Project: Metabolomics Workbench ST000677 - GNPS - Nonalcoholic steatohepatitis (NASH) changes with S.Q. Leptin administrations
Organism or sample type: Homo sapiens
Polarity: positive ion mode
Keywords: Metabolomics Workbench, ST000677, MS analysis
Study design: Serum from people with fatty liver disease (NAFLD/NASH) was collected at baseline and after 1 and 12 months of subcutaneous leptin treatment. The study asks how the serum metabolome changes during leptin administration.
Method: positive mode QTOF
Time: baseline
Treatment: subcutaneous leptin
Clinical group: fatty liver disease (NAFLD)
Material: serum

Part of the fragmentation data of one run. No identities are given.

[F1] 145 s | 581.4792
strong (>30%): 581.4761
medium (5-30%): 301.1389 302.1470 303.1477 369.3544 370.3572 523.3544 563.4924
weak (<5%): 59.0624 521.1912 524.3728 546.4523 563.4688 564.4742

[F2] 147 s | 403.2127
strong (>30%): 321.2084 403.2132
weak (<5%): 343.1889 343.2031 361.2103 362.2450 368.3274

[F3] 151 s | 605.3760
strong (>30%): 301.1413 327.2273 605.3812
medium (5-30%): 322.2118 323.2162 488.2828 547.3599
weak (<5%): 321.2124 339.2508

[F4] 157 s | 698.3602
strong (>30%): 638.3113
medium (5-30%): 581.2437 582.2474 637.3031 698.3677
weak (<5%): 526.1848

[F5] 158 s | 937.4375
strong (>30%): 301.1411 659.2875 937.4401

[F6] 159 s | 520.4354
strong (>30%): 503.4080
medium (5-30%): 184.0749 223.1690 239.1605 240.1628 251.1984 279.2359 304.2332 433.1644 467.3770 467.4211 479.2065 485.4019 503.2197

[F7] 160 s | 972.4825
strong (>30%): 637.3045 654.3324 972.4816
medium (5-30%): 581.2418 638.3080

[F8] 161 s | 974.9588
strong (>30%): 637.3055 659.2888 974.9605
medium (5-30%): 581.2401 638.3079 639.3095 654.3325 966.4471
weak (<5%): 640.3156 660.2908

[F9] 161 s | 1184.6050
strong (>30%): 531.2734 1184.5994
medium (5-30%): 548.3013 637.3065
weak (<5%): 397.2015 654.3350

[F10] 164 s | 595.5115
strong (>30%): 560.4765 577.4855 578.4818
medium (5-30%): 277.2193 279.2337 281.2459 317.1198 391.3599 405.3708 535.2504 535.3598 541.4802 542.4611 559.4783

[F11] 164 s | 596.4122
strong (>30%): 403.3559 561.4901 596.4202
medium (5-30%): 137.0593 445.3615 543.3713 543.4731 560.4698 578.4807 579.4809 579.5059
weak (<5%): 279.2350 391.3748 525.4652

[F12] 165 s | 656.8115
strong (>30%): 583.2497 639.3074
medium (5-30%): 527.1863 581.2429 582.2542 637.3094 640.3191
weak (<5%): 59.0624 526.1772 656.8076

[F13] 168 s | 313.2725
strong (>30%): 91.0546 149.0229 313.2735
medium (5-30%): 205.0852
weak (<5%): 239.0706 257.2476 295.1972

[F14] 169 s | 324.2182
strong (>30%): 149.0225 279.1608 324.2205
medium (5-30%): 205.0846 279.0901 307.1641
weak (<5%): 279.1212 289.2591

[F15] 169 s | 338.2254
strong (>30%): 59.0621 338.2213
medium (5-30%): 60.0641 60.0816
weak (<5%): 88.1121 149.0242 267.1371 279.0976 279.1718 280.1242 280.1561 321.1574 321.2877

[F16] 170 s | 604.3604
strong (>30%): 604.3662
medium (5-30%): 74.0984 323.2757 324.2780 325.2668 326.2770 441.3145 531.2865 546.3565
weak (<5%): 397.1977 519.4094 544.3762 569.4179 587.4716

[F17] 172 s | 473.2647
strong (>30%): 473.2644
medium (5-30%): 59.0619
weak (<5%): 145.1000 146.1076 306.1922 306.2113 353.2554 404.3349 413.2410 415.2058 455.3423

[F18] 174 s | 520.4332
strong (>30%): 503.4107
medium (5-30%): 184.0719 223.1686 239.1590 240.1645 279.2325 467.3881 485.3969 503.3127
weak (<5%): 251.1999 355.2688 391.2854 502.3224

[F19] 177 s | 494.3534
strong (>30%): 494.3522
medium (5-30%): 441.3741 476.2269 477.3939
weak (<5%): 167.9939 277.2191 279.2410 283.2661 431.3811 434.1588 434.1850 435.2787 459.3730 459.3867

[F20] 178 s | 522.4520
strong (>30%): 469.4032 487.4177 505.4217
medium (5-30%): 184.0727 504.4082
weak (<5%): 392.3668 393.2923 393.3052 481.3647 504.3301

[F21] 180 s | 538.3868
strong (>30%): 538.3821
medium (5-30%): 184.0709 503.4060 520.3741 521.4169
weak (<5%): 104.1085 119.0843 223.1661 355.3182 387.2427 467.3779 480.2724 485.3969 521.3266

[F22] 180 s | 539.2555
strong (>30%): 539.2570
medium (5-30%): 159.0804 175.0143 184.0733 231.0795 261.1062 481.2724 483.1911 504.4108 521.3786 522.3130 522.4238
weak (<5%): 131.0818 521.4212

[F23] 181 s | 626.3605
strong (>30%): 433.3704 626.3599
medium (5-30%): 88.1115 167.0692 566.3571 609.3979 609.4314
weak (<5%): 345.2576 348.3322 359.3063 531.4388 591.4576 609.4790 609.4902

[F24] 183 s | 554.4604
strong (>30%): 355.0701 371.1017
medium (5-30%): 207.0314 223.0627 266.9988 281.0523 297.0851 420.1875 537.1472 537.4405 554.4621
weak (<5%): 341.0197 519.1411

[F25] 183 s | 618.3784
strong (>30%): 88.1125 618.3769
medium (5-30%): 337.2384 531.2794
weak (<5%): 88.0763 119.0828 282.2540 320.2265 338.2365 339.2477 435.1668 573.3295 601.5002 616.5187

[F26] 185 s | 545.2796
strong (>30%): 435.1680 545.2833
medium (5-30%): 183.0401 229.0026 379.1062

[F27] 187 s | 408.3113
strong (>30%): 149.0227 391.2782
medium (5-30%): 167.0319 195.1260 221.1728 250.1773 266.1702 279.1621 373.3038 391.3331
weak (<5%): 81.0208 250.1949 362.3029 391.1958

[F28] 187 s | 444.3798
strong (>30%): 444.3794
medium (5-30%): 59.0626 279.2465 301.1448 310.2130 311.2935 323.2256 324.2234 381.3785 409.3698 427.3747
weak (<5%): 309.2190 310.2280 363.3656

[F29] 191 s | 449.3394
strong (>30%): 59.0616 367.2812 449.3445
medium (5-30%): 104.9930 389.2603
weak (<5%): 315.2225 408.3317

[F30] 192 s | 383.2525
strong (>30%): 323.2266 383.2542
medium (5-30%): 301.1428
weak (<5%): 324.2318 341.2398

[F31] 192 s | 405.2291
strong (>30%): 323.2255 405.2283
medium (5-30%): 345.2223 364.2541
weak (<5%): 59.0614 341.2396

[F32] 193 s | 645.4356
strong (>30%): 301.1402
medium (5-30%): 367.2816 585.4012
weak (<5%): 301.0776 585.3752

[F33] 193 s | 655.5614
strong (>30%): 638.3110 655.5599
medium (5-30%): 59.0628 582.2349
weak (<5%): 393.0891 526.1987 595.3700 614.5140 637.2747

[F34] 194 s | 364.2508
strong (>30%): 323.2277 329.2946 347.3065
medium (5-30%): 253.2489 254.2546 255.2578 327.2908 328.2942 346.3031 364.2538
weak (<5%): 57.0708 95.0861

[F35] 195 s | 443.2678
strong (>30%): 309.2098 323.2269 443.2659
medium (5-30%): 383.2490
weak (<5%): 341.2402

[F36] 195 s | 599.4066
strong (>30%): 219.1740 220.1778 221.1809
medium (5-30%): 546.5012 581.4527 582.3858
weak (<5%): 564.5127 597.5638

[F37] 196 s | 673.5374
strong (>30%): 329.2435 673.5358
medium (5-30%): 367.2813 389.2681
weak (<5%): 613.5027

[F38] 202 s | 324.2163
strong (>30%): 149.0238 279.1610 324.2178
medium (5-30%): 205.0867 289.1674
weak (<5%): 279.0916 307.1786 307.2567

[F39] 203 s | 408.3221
strong (>30%): 149.0227 391.2854
medium (5-30%): 167.0331 279.1583
weak (<5%): 71.0861 113.1317 261.1488

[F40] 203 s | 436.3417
strong (>30%): 149.0232 391.2823 436.3450
medium (5-30%): 167.0315 279.1572 377.1246
weak (<5%): 113.1341 261.0395 261.1465 390.0529 395.1025 419.3666 419.3802

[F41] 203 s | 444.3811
strong (>30%): 444.3814
medium (5-30%): 59.0625 311.2901 324.2320 381.3656 384.2567 395.3149 409.3663 427.3805
weak (<5%): 323.2208 363.3806 391.3613 409.2823 427.3259

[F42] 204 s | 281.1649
strong (>30%): 149.0218 150.0260 151.0274 281.1646
medium (5-30%): 206.0922 207.0916
weak (<5%): 121.0282 122.0302 205.0848

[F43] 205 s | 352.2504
strong (>30%): 74.0983 352.2531
medium (5-30%): 279.1048 335.2852 335.3137

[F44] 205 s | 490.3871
strong (>30%): 100.1110 455.3355 490.3936
medium (5-30%): 313.2732 432.3606
weak (<5%): 83.0896 391.2780 414.3547 437.3461

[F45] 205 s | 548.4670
strong (>30%): 251.2014 279.2336 531.2748 531.4429
medium (5-30%): 119.0861 307.1069 317.1062 397.1940 397.2144 495.4241 513.3842 513.4198 530.1791 531.4788

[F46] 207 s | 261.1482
strong (>30%): 98.9758 99.9823 158.9926 160.0058
medium (5-30%): 99.9763 140.0032 140.9604 140.9998 159.0333 160.0372 160.0468 200.9333 201.0239 226.1772

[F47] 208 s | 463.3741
strong (>30%): 445.3595 463.3768
medium (5-30%): 355.0515 403.3349 428.3849 430.0824 445.3923 446.1180 446.1271
weak (<5%): 73.0716 296.8694 301.1355 417.3705

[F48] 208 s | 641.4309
strong (>30%): 219.1757 641.4304
medium (5-30%): 59.0626 301.1414 361.2347 363.2475 583.4308 588.4970 597.3104 624.5191
weak (<5%): 363.2873

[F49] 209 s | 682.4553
strong (>30%): 637.3424 665.3444 682.4554
medium (5-30%): 119.0850 133.0630 237.1677 307.1172 411.1856 531.2598 531.2872 545.2398 608.2395 622.1748 637.3047

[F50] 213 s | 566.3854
strong (>30%): 549.3602 566.3915
medium (5-30%): 119.0851 399.2479 429.2705 531.4379 548.3812 548.4974 549.4525
weak (<5%): 251.1960 415.2961 510.1790 513.4432 531.4685

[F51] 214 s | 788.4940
strong (>30%): 184.0751 397.2924 398.2899
medium (5-30%): 59.0613 398.3109 726.1611 728.2411 728.3854 728.5021 770.4095 770.5453 770.5740 771.5342 771.5793

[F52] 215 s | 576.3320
strong (>30%): 531.2797 559.4591 576.3400
medium (5-30%): 119.0863 279.1624 279.2338 280.1607 281.1646 397.1978 523.4541 541.4442 541.4639 558.4601 559.3003

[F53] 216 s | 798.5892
strong (>30%): 391.2845
medium (5-30%): 149.0231 279.1588 798.5874
weak (<5%): 167.0330 261.1500 408.3093

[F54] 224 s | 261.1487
strong (>30%): 98.9762 99.9802 139.9998 141.0073 158.9994 159.0357 160.0331
medium (5-30%): 59.0657 159.9981 208.1458 220.1006 243.2078 244.1243 244.1872

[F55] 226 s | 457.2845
strong (>30%): 323.2236 397.2889 401.2239 457.2856
medium (5-30%): 59.0615 173.0412 285.1685 289.1004 337.2351 345.1550 345.1760 416.2772
weak (<5%): 416.2663 440.2656

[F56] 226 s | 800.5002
strong (>30%): 392.2888 800.5004
medium (5-30%): 59.0631 149.0230 167.0324 391.2817 393.2965
weak (<5%): 150.0223 168.0371 184.0703 279.1660 280.1638 281.1716 409.3142

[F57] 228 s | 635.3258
strong (>30%): 635.3265
medium (5-30%): 467.1393 523.1991 579.2663
weak (<5%): 59.0626 163.1106 219.1729 279.1119 335.1750 361.0987 575.1773 577.4941 617.4214 618.3948

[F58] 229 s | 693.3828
strong (>30%): 413.2659 414.2683 415.2719 693.3839
medium (5-30%): 301.1423 302.1454 303.1471
weak (<5%): 59.0626 633.1130 633.3168 633.4371

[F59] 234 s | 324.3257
strong (>30%): 324.3269
medium (5-30%): 149.0230 205.0872 279.1599
weak (<5%): 86.0981 131.0738 155.0076 201.0549 242.2535 279.0963 289.1738 307.1765 307.1949 307.2172

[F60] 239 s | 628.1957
strong (>30%): 355.0695 371.1016 628.1953
medium (5-30%): 223.0627 266.9990 281.0511 297.0825 341.0181 429.0889 445.1207 593.1581 611.1697
weak (<5%): 207.0323 241.0741

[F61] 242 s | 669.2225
strong (>30%): 219.1730 669.2220
medium (5-30%): 59.0623 279.0924 596.3638
weak (<5%): 413.2700 597.4521 609.3782 609.4469

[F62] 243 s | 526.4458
strong (>30%): 88.1117 526.4468
medium (5-30%): 413.2566 413.2765 473.4402 491.4452 509.4084
weak (<5%): 184.0708 491.1039 491.3674 491.4017 509.4357 509.4584 509.4684

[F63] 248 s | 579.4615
strong (>30%): 301.1409 579.4597
medium (5-30%): 561.4904 562.4926
weak (<5%): 543.4753 544.4797

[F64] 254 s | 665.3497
strong (>30%): 665.3512
medium (5-30%): 119.0847 133.0673 235.1445 237.1651 411.1829 429.1972 605.4261
weak (<5%): 243.0922 279.1273 531.2640 603.4153 605.1379 605.2595

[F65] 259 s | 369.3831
strong (>30%): 324.3259 369.3834
medium (5-30%): 164.9538 266.9800 301.1387
weak (<5%): 88.1116 200.9653 351.2592

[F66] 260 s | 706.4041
strong (>30%): 706.4028
medium (5-30%): 88.1124
weak (<5%): 184.0722 316.1865 413.2678 414.3073 415.3064 427.2875 428.2745 428.2953 621.4185 646.1419 671.5012 671.5496

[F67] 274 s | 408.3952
strong (>30%): 149.0230 391.2848
medium (5-30%): 167.0338 279.1584
weak (<5%): 71.0869 113.1323 261.1477 408.3963

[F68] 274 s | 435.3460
strong (>30%): 418.1620 435.3485
weak (<5%): 417.1658 417.3432

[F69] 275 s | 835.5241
strong (>30%): 706.3779 762.4261 818.4930
medium (5-30%): 219.1740 280.0886 442.1947 510.1956 544.2654 593.2700 594.2676 600.3143 622.3096 650.3282 695.5114

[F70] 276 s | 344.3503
strong (>30%): 327.0789 344.3510
medium (5-30%): 98.9842 174.9918 215.0264 250.9972 303.1496 327.0073
weak (<5%): 152.0631 153.0707 242.9562 251.0481 327.1900

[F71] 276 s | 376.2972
strong (>30%): 376.2938
medium (5-30%): 341.2342 341.3008 341.3166 359.2158 359.3223
weak (<5%): 81.0783 88.1143 97.0709 256.9749 267.2735 291.1936 359.3021

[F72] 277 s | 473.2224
strong (>30%): 417.1599 473.2228
medium (5-30%): 147.0208 165.0311 210.9918 229.0032 305.0345 361.0985
weak (<5%): 147.1173

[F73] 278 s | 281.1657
strong (>30%): 149.0226 150.0261 151.0277
medium (5-30%): 206.0891 207.0917 281.1663
weak (<5%): 121.0278 122.0320 123.0342 205.0849

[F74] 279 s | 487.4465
strong (>30%): 59.0616 97.0761 487.4436
medium (5-30%): 59.0682 133.1050 171.1128 195.1120 212.1657 301.1401 349.2602 427.2549 452.4275 469.3587 469.3755

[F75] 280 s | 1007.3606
strong (>30%): 1007.3584
medium (5-30%): 895.2386 951.2946
weak (<5%): 479.0774 616.1681 621.2973

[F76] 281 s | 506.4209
strong (>30%): 88.1132 506.4268
medium (5-30%): 321.0340 377.0708 377.0973 433.1562 471.2534 488.3460 489.2151 489.3030
weak (<5%): 240.2460 433.1726 489.1979 489.3134

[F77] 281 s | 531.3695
strong (>30%): 531.3670
medium (5-30%): 59.0620
weak (<5%): 117.0996 119.0819 128.9523 397.2038 490.2333 513.4040

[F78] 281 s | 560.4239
strong (>30%): 560.4246
medium (5-30%): 88.1122
weak (<5%): 507.4125 525.4180 525.4439 542.4711

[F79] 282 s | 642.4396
strong (>30%): 625.3239
medium (5-30%): 505.3536 512.1920 513.1961 569.2625 624.3253 625.4125 642.4484
weak (<5%): 385.2994 511.1946

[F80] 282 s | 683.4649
strong (>30%): 623.3183
medium (5-30%): 510.1913 511.1898 566.2462 567.2518 622.3131
weak (<5%): 621.3099

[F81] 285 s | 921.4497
strong (>30%): 643.2933 921.4456
medium (5-30%): 301.1400

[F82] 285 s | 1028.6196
strong (>30%): 621.3117 638.3397
medium (5-30%): 565.2490 1028.6111

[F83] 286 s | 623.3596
strong (>30%): 510.1910 511.1931 567.2549
medium (5-30%): 223.0519 224.0554 272.2095 279.1149 280.1178 336.1814 337.1828 454.1274 455.1305 509.1880 566.2511

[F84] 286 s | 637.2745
strong (>30%): 509.1826 565.2494 621.3120
medium (5-30%): 279.1068 335.1817 453.1173 581.2263 581.2407 622.3126 637.2838
weak (<5%): 393.0973 525.1950 620.2883

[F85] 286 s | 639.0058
strong (>30%): 509.1868 621.3120 622.3156
medium (5-30%): 223.0526 271.2072 279.1161 335.1790 336.1821 453.1247 454.1290 510.1909 565.2490 566.2528
weak (<5%): 272.2107

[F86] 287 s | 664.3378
strong (>30%): 621.3239 622.3168 623.3118
medium (5-30%): 184.0709 186.0753 336.1786 509.1826 510.1758 510.2241 565.2617 566.2358 566.2513 622.3516 623.3469

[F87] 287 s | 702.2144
strong (>30%): 355.0699 371.1003 429.0894 445.1189 702.2151
medium (5-30%): 223.0625 266.9968 281.0513 297.0819 341.0171 643.2898 644.2952 667.1766
weak (<5%): 315.0968

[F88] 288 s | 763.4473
strong (>30%): 143.1536 763.4454
medium (5-30%): 143.1171 643.2818 703.3091 721.3029
weak (<5%): 142.1322 621.3053 643.3057 703.4261

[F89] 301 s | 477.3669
strong (>30%): 59.0622 477.3718
medium (5-30%): 459.4052 459.4549
weak (<5%): 123.1233 133.0954 211.1127 335.1716 459.3401

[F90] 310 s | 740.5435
strong (>30%): 740.5402
medium (5-30%): 350.3453 638.4483 681.4646 697.5248 698.5269
weak (<5%): 88.1125 184.0699 617.4092 639.4442 680.5549 682.5486 699.5284 720.5111

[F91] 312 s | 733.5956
strong (>30%): 675.5450
medium (5-30%): 184.0732 733.5961
